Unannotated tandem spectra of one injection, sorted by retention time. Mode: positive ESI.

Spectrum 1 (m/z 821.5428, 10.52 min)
226.9487 (100), 819.6013 (82), 821.5336 (78), 362.9275 (77), 552.3058 (44), 506.3504 (42), 184.0758 (40), 818.6031 (40), 368.2453 (37), 573.5547 (35), 490.8819 (35), 686.4410 (35), 98.8728 (34), 415.2679 (34), 533.3831 (33), 760.8016 (32), 164.0004 (32), 662.7043 (32), 717.9403 (32), 747.4092 (32), 817.6705 (32), 819.5350 (32), 521.2776 (31), 765.5325 (31), 818.5555 (31), 361.3202 (30), 611.3991 (30), 654.4610 (29), 805.5377 (29), 158.9608 (28), 390.3418 (28), 267.1789 (28), 335.2052 (28), 366.9068 (28), 508.2364 (28), 541.1491 (28)

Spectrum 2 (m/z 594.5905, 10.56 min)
338.3418 (100), 283.2644 (71), 339.3442 (39), 284.2608 (24), 216.9398 (16), 242.9240 (15), 417.2965 (15), 558.1025 (14), 283.3136 (14), 265.1020 (13), 299.1455 (13), 356.3661 (13), 323.0668 (13), 312.3239 (12), 135.1134 (12), 113.1313 (12), 365.1333 (12), 556.8956 (12), 167.0813 (12), 256.9594 (12), 356.3464 (12), 226.9526 (11), 251.1233 (11), 368.1648 (11), 310.3146 (11), 325.2046 (11), 327.2234 (11), 356.3547 (11), 357.3535 (11), 284.3026 (11), 148.1257 (10), 257.0742 (10), 264.9369 (10), 326.2061 (10), 421.3286 (10), 154.9737 (10)

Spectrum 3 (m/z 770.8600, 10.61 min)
226.9523 (100), 362.9283 (65), 430.9156 (34), 190.8255 (15), 768.1560 (15), 362.9892 (13), 613.5745 (13), 431.9566 (12), 365.0004 (12), 164.0028 (11), 294.9442 (11), 499.2234 (11), 352.9009 (11), 432.9245 (11), 108.0884 (11), 612.5797 (11), 176.1083 (11), 227.9467 (10), 364.9472 (10), 661.8389 (10), 767.6302 (10), 123.0785 (10), 244.9650 (10), 289.0903 (10), 627.5818 (10), 705.5010 (10), 146.0008 (10), 365.7227 (10), 379.3233 (10), 404.3003 (10), 430.3666 (10), 363.9372 (10), 496.8620 (9), 614.5258 (9), 705.5447 (9), 421.2553 (9)

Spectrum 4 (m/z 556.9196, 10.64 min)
226.9514 (100), 554.4628 (93), 366.9063 (71), 283.2592 (70), 554.3796 (67), 216.9267 (65), 398.8874 (65), 202.9927 (64), 273.2138 (62), 459.3759 (62), 204.8047 (58), 276.9348 (58), 555.3822 (58), 502.8605 (55), 311.2841 (54), 201.1606 (52), 337.1888 (52), 389.2497 (52), 207.9132 (51), 506.9499 (51), 540.4455 (51), 228.9695 (49), 278.2437 (49), 456.8344 (49), 219.9175 (48), 501.1938 (48), 347.2961 (46), 553.8489 (46), 330.8855 (45), 415.3769 (45), 552.1464 (45), 355.0262 (43), 382.8836 (43), 421.3857 (43), 466.8706 (43), 490.7624 (43)

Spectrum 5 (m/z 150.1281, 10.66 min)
135.1030 (100), 120.0801 (77), 106.0668 (75), 150.1254 (56), 119.0702 (53), 148.1089 (47), 118.0710 (46), 134.0911 (40), 132.0836 (34), 120.0590 (31), 134.1535 (16)

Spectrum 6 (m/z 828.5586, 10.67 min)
226.9507 (100), 828.5519 (81), 430.9017 (58), 760.5146 (57), 420.8853 (48), 321.1993 (45), 352.8944 (45), 770.4853 (44), 646.4902 (41), 289.1540 (40), 656.5625 (40), 769.4895 (39), 392.2884 (39), 419.3135 (39), 216.9241 (37), 555.2391 (37), 548.4316 (36), 362.9245 (33), 435.9125 (33), 681.1804 (33), 795.5917 (33), 825.5761 (33), 221.1282 (32), 404.2835 (32), 276.9310 (31), 453.8882 (31), 811.5135 (31), 824.5290 (31), 354.0856 (30), 362.9544 (30), 481.2033 (30), 762.5892 (30), 184.0671 (29), 284.9138 (29), 355.2505 (29), 675.5443 (29)

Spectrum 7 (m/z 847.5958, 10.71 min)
847.5897 (100), 256.2576 (89), 226.9478 (86), 778.5051 (65), 179.1801 (64), 546.2623 (61), 207.9986 (57), 843.5863 (51), 158.9601 (49), 577.3884 (49), 431.3145 (46), 647.4098 (44), 702.8661 (44), 621.4407 (43), 845.1121 (43), 574.8487 (42), 791.5619 (42), 432.9229 (41), 147.8349 (40), 369.9021 (40), 810.3454 (40), 109.1015 (39), 375.8782 (39), 430.9118 (39), 523.2982 (39), 779.4598 (39), 383.0108 (38), 490.1134 (38), 624.8118 (38), 627.3998 (38), 294.9316 (37), 386.2094 (37), 598.5015 (37), 620.3950 (37), 832.5255 (37), 844.7825 (37)

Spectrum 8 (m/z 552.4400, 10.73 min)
199.1504 (100), 185.1356 (61), 107.0897 (52), 119.0846 (52), 209.1293 (42), 434.1578 (39), 212.1560 (39), 220.1297 (37), 117.0658 (34), 290.2102 (34), 521.5381 (34), 110.1179 (33), 132.0924 (33), 152.9351 (33), 141.0139 (33), 163.1072 (31), 257.1886 (31), 520.2960 (31), 198.1364 (30), 204.1460 (29), 222.1409 (29), 157.1002 (29), 223.1508 (29), 275.1763 (29), 439.2661 (29), 106.0815 (28), 133.0979 (28), 175.1433 (28), 211.0161 (28), 239.1840 (28), 303.9390 (28), 549.2845 (28), 549.8440 (28), 335.1790 (27), 519.3301 (27), 171.1157 (27)

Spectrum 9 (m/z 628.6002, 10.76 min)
628.5966 (100), 625.6251 (55), 226.9483 (49), 541.3284 (39), 325.1998 (37), 517.4134 (36), 311.2879 (36), 100.1102 (35), 527.4328 (35), 600.5466 (35), 153.8363 (34), 158.9701 (34), 404.3307 (33), 379.1707 (32), 493.9736 (32), 577.5507 (32), 241.0512 (31), 284.2533 (31), 569.4866 (31), 181.0819 (31), 253.1024 (31), 490.3994 (31), 611.5267 (31), 340.3615 (30), 376.8968 (30), 398.2109 (30), 237.1392 (29), 297.2691 (28), 341.3603 (28), 584.6514 (28), 355.2835 (28), 362.1167 (28), 581.4960 (27), 263.1257 (26), 401.2092 (26), 167.0909 (26)

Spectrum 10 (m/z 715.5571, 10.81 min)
226.9535 (100), 649.4645 (81), 713.5417 (71), 713.5943 (67), 578.5199 (63), 162.0216 (62), 658.6071 (60), 222.0873 (59), 319.2236 (57), 299.2101 (56), 179.1749 (54), 325.2719 (54), 265.1855 (53), 362.9200 (52), 637.9009 (52), 374.2590 (51), 257.2362 (50), 310.9120 (50), 457.3351 (50), 391.2290 (49), 430.3199 (49), 436.2943 (49), 455.3339 (48), 280.1573 (46), 451.2855 (46), 651.5464 (46), 352.1903 (44), 713.4948 (44), 123.0429 (43), 311.1412 (43), 372.9766 (43), 417.2508 (43), 711.6312 (43), 122.0938 (42), 321.1669 (42), 339.2912 (42)

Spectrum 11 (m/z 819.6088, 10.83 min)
226.9508 (100), 158.9621 (59), 184.0710 (17), 164.0280 (17), 379.9156 (16), 620.5178 (16), 721.6100 (16), 431.9229 (16), 146.9851 (14), 284.9049 (14), 657.5773 (14), 666.5178 (13), 675.5859 (13), 816.6553 (13), 639.5555 (13), 685.6367 (13), 235.1318 (12), 669.1906 (12), 252.1515 (12), 337.2249 (12), 351.3514 (12), 410.9132 (12), 149.1293 (11), 344.2446 (11), 379.1794 (11), 449.2224 (10), 464.5352 (10), 502.8689 (10), 617.4274 (10), 817.1328 (10), 296.3241 (10), 619.5249 (10), 817.6318 (10), 185.0747 (10), 378.3200 (10), 755.4933 (10)

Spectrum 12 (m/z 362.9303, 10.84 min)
158.9644 (100), 226.9478 (84), 361.2367 (67), 361.1923 (49), 178.9937 (42), 361.2610 (39), 274.1408 (32), 361.1373 (30), 304.1534 (29), 234.1168 (28), 275.1932 (27), 90.9744 (27), 345.2040 (27), 296.1284 (26), 147.1175 (25), 228.9478 (25), 233.1166 (25), 261.0686 (24), 303.8933 (23), 329.7421 (21), 90.1239 (21), 305.1324 (19), 159.0830 (17), 221.1160 (16), 360.3553 (16), 345.1634 (14), 347.2135 (10), 235.0642 (9)

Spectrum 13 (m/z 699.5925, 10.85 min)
226.9478 (100), 362.9261 (45), 430.9138 (24), 158.9634 (17), 543.5508 (15), 697.5939 (15), 354.9014 (12), 429.3094 (12), 573.4619 (12), 680.5669 (11), 409.2731 (11), 617.8660 (11), 148.1736 (10), 193.0900 (10), 569.3730 (10), 697.6306 (10), 633.0520 (10), 697.6642 (10), 83.0319 (9), 121.0696 (9), 338.3428 (9), 363.9625 (9), 75.9079 (9), 173.1273 (9), 352.8996 (9), 474.3596 (9), 631.5616 (9), 641.5682 (9), 156.0422 (9), 305.1776 (9), 179.0603 (9), 544.5529 (9), 420.3031 (8), 421.7478 (8), 507.3648 (8), 259.2304 (8)

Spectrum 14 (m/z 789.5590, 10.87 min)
789.5480 (100), 787.5809 (14), 786.5879 (13), 297.0937 (10), 184.0727 (8), 279.0853 (7), 617.3821 (6), 729.5228 (6), 787.6430 (6), 281.0903 (5), 216.9217 (5), 297.1255 (5), 731.5112 (5), 211.0997 (5), 720.5944 (5), 755.3940 (5), 353.1570 (5), 728.1262 (5), 788.0440 (5), 600.4207 (4), 677.4630 (4), 430.7740 (4), 767.7218 (4), 453.1720 (4), 491.2770 (4), 723.8496 (4), 223.0784 (4), 270.2395 (4), 733.5353 (4), 776.2764 (4), 447.9959 (4), 457.3458 (4), 495.3367 (4), 747.4775 (4), 193.0100 (4), 281.1136 (4)

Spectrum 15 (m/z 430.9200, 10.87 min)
158.9640 (100), 226.9512 (60), 90.9909 (26), 90.9762 (24), 346.2472 (23), 263.0974 (21), 165.0969 (20), 273.1408 (19), 209.0903 (18), 281.1703 (18), 373.3494 (17), 257.2298 (17), 159.9699 (16), 374.2569 (16), 346.1584 (16), 355.2203 (16), 428.2842 (15), 311.2923 (15), 331.1815 (15), 429.3349 (15), 139.0719 (14), 377.2681 (13), 428.1978 (11), 191.1054 (11), 353.8833 (11), 161.0964 (7), 219.1332 (7), 148.1398 (6)

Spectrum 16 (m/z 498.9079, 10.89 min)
158.9633 (100), 226.9516 (63), 227.9585 (18), 497.2816 (16), 166.0110 (15), 366.9030 (14), 169.0539 (14), 125.0369 (12), 123.1139 (12), 165.0847 (12), 495.8120 (12), 257.1349 (12), 443.1859 (12), 399.2175 (11), 180.0791 (11), 373.7811 (11), 480.8554 (11), 496.4411 (10), 160.9694 (10), 413.1426 (10), 230.9299 (9), 440.2848 (9), 239.0892 (8), 298.9394 (8), 455.4076 (7), 457.2941 (7), 497.3722 (7), 496.3392 (6)

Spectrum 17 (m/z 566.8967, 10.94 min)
226.9520 (100), 158.9629 (47), 284.2933 (36), 311.2917 (28), 283.2630 (24), 312.3227 (17), 313.3387 (12), 384.1536 (10), 195.0969 (9), 302.3051 (9), 362.9400 (9), 258.1533 (8), 90.9760 (8), 285.9975 (8), 182.0515 (8), 311.1421 (8), 526.3758 (8), 243.2341 (7), 286.3138 (7), 436.2706 (7), 445.3531 (7), 500.3973 (7), 137.0601 (7), 274.2933 (7), 170.7962 (7), 278.1111 (7), 159.0083 (7), 252.2909 (7), 366.8990 (7), 535.5510 (7), 514.7446 (6), 102.0864 (6), 253.1256 (6), 275.1207 (6), 550.5728 (6), 401.1949 (6)

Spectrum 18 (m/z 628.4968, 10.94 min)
560.5003 (100), 561.5045 (47), 562.5068 (32), 340.3555 (23), 427.2323 (18), 625.6270 (18), 207.1025 (16), 582.4825 (16), 327.2704 (16), 193.0796 (15), 563.5477 (15), 287.0614 (15), 362.9286 (15), 626.5968 (15), 227.1614 (14), 393.1839 (14), 560.0121 (14), 159.0359 (13), 541.5283 (13), 567.5541 (13), 161.1322 (13), 312.3221 (13), 150.1393 (12), 328.3291 (12), 151.0937 (12), 218.0516 (12), 277.1401 (12), 626.4033 (12), 331.2258 (12), 550.6381 (12), 158.9633 (11), 162.1310 (11), 368.1764 (11), 489.4241 (11), 501.4657 (11), 550.5634 (11)

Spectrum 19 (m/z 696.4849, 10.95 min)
560.5029 (100), 561.5096 (36), 538.6024 (34), 542.5054 (30), 273.2632 (21), 158.2018 (21), 247.2459 (21), 311.9285 (21), 519.4988 (21), 692.5271 (21), 626.5057 (21), 226.9510 (20), 380.2613 (19), 319.1748 (18), 407.1969 (18), 450.3029 (18), 692.7809 (18), 491.2431 (17), 163.1481 (16), 257.0934 (16), 562.5095 (16), 627.5416 (16), 693.5284 (16), 280.6910 (16), 326.2457 (16), 337.1341 (16), 526.4896 (16), 627.5964 (16), 244.7347 (15), 641.5550 (15), 423.2252 (15), 559.5651 (15), 559.8568 (15), 560.5865 (15), 694.6036 (15), 696.4896 (15)

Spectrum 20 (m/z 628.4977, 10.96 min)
560.5064 (100), 226.9481 (58), 561.5066 (45), 216.9248 (21), 280.1251 (20), 109.0251 (19), 499.3172 (19), 290.1093 (19), 560.5742 (18), 625.5740 (18), 582.4825 (18), 221.1229 (17), 626.7949 (17), 235.0866 (16), 283.2697 (16), 311.2898 (16), 362.9251 (16), 419.3065 (16), 562.5089 (16), 345.1723 (15), 459.4208 (15), 625.3865 (15), 626.5143 (15), 293.2412 (15), 273.1812 (15), 375.1784 (15), 539.5221 (15), 326.8030 (14), 440.1890 (14), 473.2793 (14), 489.2793 (14), 626.4006 (14), 626.5852 (14), 340.3557 (14), 463.1783 (14), 560.0690 (14)

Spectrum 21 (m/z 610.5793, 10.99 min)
283.2618 (100), 608.6058 (58), 227.9563 (41), 284.2683 (32), 338.3412 (31), 105.0720 (24), 379.9236 (24), 362.9307 (23), 525.3264 (23), 314.1734 (22), 325.3264 (22), 430.9152 (22), 511.4019 (22), 566.8336 (22), 520.7911 (21), 311.2888 (21), 312.2972 (21), 607.4115 (21), 608.3824 (21), 242.9579 (20), 297.2872 (20), 331.2545 (20), 337.2690 (20), 92.0032 (19), 329.2448 (19), 607.3184 (19), 284.2945 (18), 183.0726 (18), 226.9580 (18), 298.3101 (18), 607.4619 (17), 475.4619 (16), 594.5938 (16), 610.5771 (16), 213.9503 (16), 220.2155 (16)

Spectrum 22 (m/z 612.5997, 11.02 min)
283.2633 (100), 610.5688 (46), 610.5240 (38), 355.0740 (35), 270.9738 (34), 299.0602 (29), 226.9447 (29), 285.2837 (29), 199.9965 (28), 609.3254 (28), 225.0580 (27), 216.1312 (26), 137.1364 (25), 239.1004 (24), 357.0726 (24), 301.0947 (23), 373.0646 (23), 135.0020 (22), 339.1480 (21), 283.0541 (20), 409.1683 (20), 145.0165 (20), 341.3015 (19), 609.4847 (19), 357.2432 (19), 585.3682 (19), 610.3500 (19), 313.2917 (18), 415.0228 (18), 328.3169 (18), 352.3616 (18), 477.3009 (18), 121.1045 (18), 219.2124 (18), 284.2652 (17), 299.3096 (17)

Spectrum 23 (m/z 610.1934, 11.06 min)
355.0684 (100), 283.2621 (49), 281.0510 (34), 356.0678 (33), 357.0695 (28), 418.9996 (24), 270.9782 (22), 375.0775 (21), 147.0624 (19), 239.0933 (19), 221.0854 (17), 331.2725 (17), 285.0091 (17), 359.0338 (16), 475.2968 (16), 240.0955 (15), 338.3839 (15), 606.4410 (15), 148.0626 (15), 296.2592 (15), 343.2085 (15), 569.6449 (15), 299.0566 (15), 576.8738 (15), 257.2430 (14), 373.0793 (14), 415.0349 (14), 593.0124 (14), 601.9627 (14), 274.0262 (14), 226.9523 (13), 344.9758 (13), 368.1798 (13), 268.9761 (13), 165.0793 (13), 294.8607 (13)

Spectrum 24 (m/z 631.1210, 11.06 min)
226.9508 (100), 158.9639 (18), 631.1161 (15), 362.9236 (15), 294.9372 (9), 429.2610 (8), 228.0013 (7), 350.2303 (7), 501.4562 (7), 291.2209 (7), 629.0814 (7), 545.5201 (6), 46.0562 (6), 573.3347 (6), 94.1078 (6), 227.0862 (6), 227.9502 (6), 312.3006 (6), 430.9127 (6), 561.3961 (6), 136.9808 (6), 529.4644 (6), 200.9461 (5), 209.0733 (5), 628.6025 (5), 329.2050 (5), 619.3417 (5), 629.5275 (5), 226.7686 (5), 388.8846 (5), 466.8660 (5), 429.4135 (5), 455.3517 (5), 628.5377 (5)

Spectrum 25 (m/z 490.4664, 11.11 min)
135.0017 (100), 287.1068 (100), 175.0399 (95), 200.9536 (95), 158.9648 (81), 277.1385 (75), 488.4096 (71), 363.2827 (66), 375.2838 (63), 307.0072 (61), 360.1619 (61), 197.1457 (59), 369.3085 (58), 483.7177 (58), 487.4084 (58), 431.2929 (56), 221.1125 (54), 451.4701 (54), 253.2570 (53), 335.1775 (53), 385.1733 (49), 487.1797 (49), 353.1529 (47), 427.3736 (47), 362.8393 (44), 445.2161 (44), 427.9166 (42), 342.2127 (39), 463.8732 (39), 298.9099 (36), 375.1682 (36), 471.3050 (36), 450.3255 (32), 419.3729 (31)

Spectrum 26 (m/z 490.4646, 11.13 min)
490.4599 (100), 226.9532 (53), 175.1485 (45), 167.1428 (38), 422.2308 (38), 162.9472 (37), 273.0655 (33), 332.8634 (33), 456.2686 (32), 487.3722 (32), 219.0421 (30), 482.0371 (27), 488.3212 (27), 374.2727 (26), 443.3464 (26), 283.1078 (25), 321.1708 (25), 302.8961 (23), 352.0340 (23), 488.2843 (23), 216.9220 (22), 321.0675 (22), 208.9467 (22), 488.3810 (22), 434.3609 (18), 392.0364 (17), 475.4137 (13), 309.1625 (12), 444.3539 (12), 486.3524 (10), 298.9113 (9), 308.8129 (9)

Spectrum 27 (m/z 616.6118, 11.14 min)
312.3255 (100), 109.1026 (58), 119.0908 (49), 313.3354 (46), 137.1344 (43), 336.3260 (43), 377.2685 (41), 614.4332 (38), 195.2021 (38), 415.8549 (38), 234.2238 (37), 501.5629 (37), 123.0408 (36), 331.1963 (36), 128.1111 (35), 614.5659 (35), 96.0881 (34), 343.2562 (34), 490.4622 (34), 613.6375 (34), 93.0669 (33), 277.1860 (33), 211.0883 (32), 157.1201 (32), 222.1202 (32), 143.0999 (31), 97.1026 (30), 359.1752 (30), 219.0598 (29), 237.1061 (28), 285.2743 (28), 339.2367 (28), 614.9650 (28), 95.0847 (28), 135.0046 (28), 140.1554 (28)

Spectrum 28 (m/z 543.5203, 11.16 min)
158.9649 (100), 541.4977 (86), 202.9872 (77), 226.9547 (72), 475.2716 (59), 392.0176 (57), 350.8071 (56), 284.2915 (55), 515.3909 (53), 506.3415 (52), 312.3644 (51), 496.3703 (51), 370.8376 (50), 470.5053 (48), 265.1022 (46), 365.1640 (46), 256.2587 (44), 313.0009 (44), 375.2515 (44), 206.8937 (43), 311.2888 (43), 406.3227 (43), 526.4719 (43), 204.0001 (42), 453.2540 (42), 465.2780 (41), 487.3848 (40), 537.8921 (40), 485.2969 (38), 540.5372 (38), 541.4436 (38), 242.2365 (37), 257.2594 (37), 410.2934 (37), 132.9949 (35), 525.4370 (35)

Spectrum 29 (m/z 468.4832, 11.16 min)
230.2472 (100), 231.2459 (19), 283.2612 (19), 123.0389 (18), 210.0959 (16), 375.2554 (16), 172.1140 (16), 202.2113 (16), 163.1507 (15), 182.0704 (15), 329.2417 (15), 403.1456 (15), 129.9890 (13), 195.1164 (13), 450.4687 (13), 284.2546 (13), 385.3398 (12), 212.2372 (12), 311.3037 (12), 422.3339 (11), 341.2222 (10), 231.2809 (8), 230.7972 (7), 232.8687 (6), 234.8853 (5), 231.1086 (4), 283.0587 (3)

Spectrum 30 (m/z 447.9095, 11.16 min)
128.9570 (100), 158.9675 (73), 332.8387 (58), 446.2783 (56), 307.1451 (46), 393.2551 (45), 311.2932 (41), 259.0298 (40), 180.9824 (39), 178.9865 (37), 291.1536 (36), 370.8338 (36), 186.1834 (35), 349.2303 (35), 390.1846 (35), 445.3701 (35), 188.9865 (34), 191.1005 (34), 319.1821 (34), 445.3116 (34), 268.9471 (31), 330.9075 (31), 390.2357 (31), 243.9420 (30), 303.2327 (30), 387.2866 (28), 244.8935 (27), 446.3318 (23), 180.1112 (22), 277.1800 (22), 392.3012 (22), 276.1148 (13), 347.0852 (13), 445.4205 (10)

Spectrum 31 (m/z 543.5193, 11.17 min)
543.5136 (100), 256.2641 (45), 308.1980 (27), 193.0765 (26), 159.9600 (26), 296.6974 (25), 468.2592 (24), 336.9327 (23), 487.2257 (23), 226.9497 (22), 272.1821 (22), 365.7069 (22), 200.9544 (22), 135.0033 (21), 178.9781 (21), 416.4188 (21), 389.7792 (20), 257.2875 (20), 541.8282 (20), 526.3475 (19), 541.3469 (19), 270.9792 (19), 409.2417 (19), 457.2931 (19), 504.1721 (19), 257.2652 (18), 107.9641 (17), 158.9629 (17), 535.5087 (16), 540.5281 (16), 315.9171 (16), 230.9267 (15), 337.1737 (15), 418.8739 (15), 541.5219 (15), 448.7082 (15)

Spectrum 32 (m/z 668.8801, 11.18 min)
226.9526 (100), 666.6393 (84), 498.9012 (37), 186.1294 (33), 306.0718 (30), 592.8619 (30), 270.9694 (28), 431.9228 (27), 158.9654 (25), 363.9480 (24), 599.5269 (24), 518.4874 (24), 602.4310 (24), 307.1131 (23), 396.8438 (23), 573.0439 (23), 665.4379 (23), 569.7253 (22), 616.2466 (22), 666.5229 (22), 395.0825 (21), 665.6397 (21), 666.4612 (21), 243.9446 (20), 330.3245 (20), 242.9236 (20), 465.2338 (20), 598.5076 (20), 609.4076 (20), 665.5527 (20), 409.4153 (19), 638.8816 (19)

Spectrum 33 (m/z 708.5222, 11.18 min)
663.4536 (100), 607.3902 (84), 664.4566 (60), 551.3292 (52), 608.3969 (44), 557.5139 (26), 495.2651 (21), 552.3345 (19), 665.4612 (18), 226.9526 (18), 663.5294 (16), 666.4628 (14), 158.9617 (13), 554.3445 (13), 556.5093 (11), 525.4489 (11), 553.3272 (11), 609.3947 (11), 295.9510 (11), 446.8857 (10), 560.1382 (10), 352.8853 (10), 362.9204 (10), 513.3734 (10), 91.0536 (9), 667.4711 (9), 455.2411 (9), 687.4711 (9), 156.0425 (9), 254.3069 (9), 572.5773 (9), 505.3518 (8), 591.2455 (8), 620.7033 (8), 706.4525 (8), 429.2525 (8)

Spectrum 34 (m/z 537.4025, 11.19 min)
537.3970 (100), 256.2662 (68), 265.9767 (51), 298.9109 (48), 521.3127 (45), 226.9483 (43), 279.1033 (42), 243.1500 (41), 261.0241 (40), 274.2665 (40), 311.2995 (40), 312.3039 (40), 534.3265 (40), 366.9060 (38), 128.9499 (37), 258.9876 (36), 284.2942 (36), 299.9231 (36), 535.1267 (36), 176.1476 (36), 181.0810 (34), 405.1920 (34), 424.1907 (33), 534.4230 (30), 200.9488 (29), 427.3961 (28), 445.2600 (28), 257.2556 (26), 337.1591 (25), 531.2780 (25), 452.2922 (24), 535.3476 (24), 535.5869 (23), 342.1259 (17), 471.2768 (12), 181.2122 (8)

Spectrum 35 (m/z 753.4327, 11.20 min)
685.4361 (100), 686.4422 (45), 171.1207 (10), 751.5391 (10), 687.5255 (9), 158.9665 (8), 164.0119 (8), 111.1155 (8), 624.8568 (8), 243.9476 (7), 307.3008 (7), 536.2767 (7), 709.6797 (7), 538.2452 (7), 598.5406 (7), 120.9646 (7), 305.2784 (7), 575.3544 (7), 692.6320 (7), 707.5460 (7), 161.0180 (6), 164.0354 (6), 411.0496 (6), 226.9524 (6), 447.9157 (6), 686.4988 (6), 692.7994 (6), 327.2189 (6), 366.2999 (6), 365.3070 (6), 597.4781 (6), 709.5211 (6), 710.5277 (6), 750.5352 (6), 329.2476 (5), 371.2308 (5)

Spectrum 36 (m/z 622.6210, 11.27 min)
338.3396 (100), 311.2950 (51), 620.5893 (49), 216.9196 (42), 267.1654 (24), 158.9648 (23), 357.8987 (21), 150.9762 (20), 284.2944 (20), 339.3407 (20), 490.4449 (19), 312.3045 (17), 387.7911 (17), 601.5334 (17), 618.8370 (17), 67.0164 (16), 402.9253 (16), 416.9794 (16), 226.9595 (16), 362.9263 (16), 340.3541 (15), 481.4131 (15), 607.3818 (15), 352.8968 (14), 443.5035 (14), 619.6044 (14), 108.0221 (14), 338.3736 (14), 619.5229 (14), 218.9451 (13), 321.2637 (13), 619.3860 (13), 620.2726 (13), 606.4802 (13)

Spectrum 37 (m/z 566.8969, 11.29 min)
226.9504 (100), 158.9626 (32), 283.2588 (12), 262.2529 (10), 311.2968 (10), 157.1011 (9), 312.3264 (8), 284.2967 (7), 564.5240 (6), 563.4031 (5), 563.5181 (5), 285.2912 (5), 564.5612 (5), 294.9357 (5), 90.9801 (4), 216.7492 (4), 174.9354 (4), 141.9365 (4), 177.1707 (4), 235.2416 (4), 459.4351 (4), 536.5771 (4), 77.0840 (3), 89.9241 (3), 123.1159 (3), 183.1209 (3), 308.2330 (3), 477.1761 (3), 199.1063 (3), 366.9133 (3), 564.3831 (3), 227.0082 (3), 228.9543 (3), 371.3158 (3), 501.4650 (3), 563.3755 (3)

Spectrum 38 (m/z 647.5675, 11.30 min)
226.9523 (100), 645.3511 (32), 644.5995 (22), 326.2272 (21), 473.3202 (21), 339.1892 (21), 242.9205 (20), 363.2881 (20), 174.9433 (18), 201.1096 (18), 362.9281 (18), 645.4845 (18), 158.9651 (17), 644.6863 (17), 313.3242 (17), 501.4294 (17), 608.4360 (17), 132.1336 (16), 243.9415 (16), 380.8583 (15), 447.0835 (15), 315.2000 (15), 474.3118 (15), 645.6143 (15), 135.0023 (15), 362.2312 (15), 645.5695 (15), 455.3176 (14), 603.5398 (14), 306.8936 (14), 341.3024 (14), 564.8981 (14), 577.5283 (14), 307.2526 (14), 359.2356 (14), 503.3285 (13)

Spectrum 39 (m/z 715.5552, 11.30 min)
647.5571 (100), 226.9486 (39), 648.5605 (28), 242.9264 (26), 331.7975 (22), 118.9737 (21), 378.8910 (20), 321.2315 (20), 363.2826 (19), 360.3863 (19), 310.3037 (18), 649.5105 (18), 392.2973 (18), 362.9281 (17), 555.4316 (16), 713.5954 (16), 651.8927 (16), 538.5133 (15), 122.0984 (15), 326.2806 (15), 541.4673 (15), 332.2106 (14), 272.2314 (14), 327.2735 (14), 403.3285 (14), 421.2424 (14), 669.6281 (14), 228.9543 (14), 338.1969 (14), 362.3032 (14), 438.2871 (14), 668.4706 (14), 712.7247 (14), 448.8431 (13), 575.5298 (13), 628.6273 (13)

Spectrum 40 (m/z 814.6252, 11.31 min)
226.9523 (100), 634.9029 (47), 192.9519 (47), 277.1742 (45), 440.3291 (45), 612.9175 (45), 215.1384 (44), 179.0471 (42), 260.9498 (42), 474.9351 (42), 564.9114 (41), 123.0980 (40), 264.2729 (40), 654.8810 (40), 265.2665 (39), 660.8395 (39), 811.9433 (39), 210.9753 (39), 757.4944 (39), 150.1262 (38), 351.2387 (38), 466.8522 (38), 812.5665 (38), 140.9617 (37), 270.9804 (37), 362.9199 (37), 410.8683 (37), 752.5320 (37), 812.6166 (37), 158.9638 (35), 570.8597 (35), 743.4896 (35), 269.0049 (34), 401.9629 (34), 640.4955 (34), 647.5544 (34)

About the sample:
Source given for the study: Bryozoan and Tunicates
Acquired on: maXis
Study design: Extracts of bryozoan and tunicate invertebrates from a reef were profiled by UPLC-MS/MS for molecular networking.
Preparation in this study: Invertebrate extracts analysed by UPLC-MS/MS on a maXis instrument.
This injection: method: UPLC-MS/MS, maXis; material: invertebrate extract (bryozoan or tunicate)
Project: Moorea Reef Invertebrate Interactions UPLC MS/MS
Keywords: SILAC, Yeast
Accession: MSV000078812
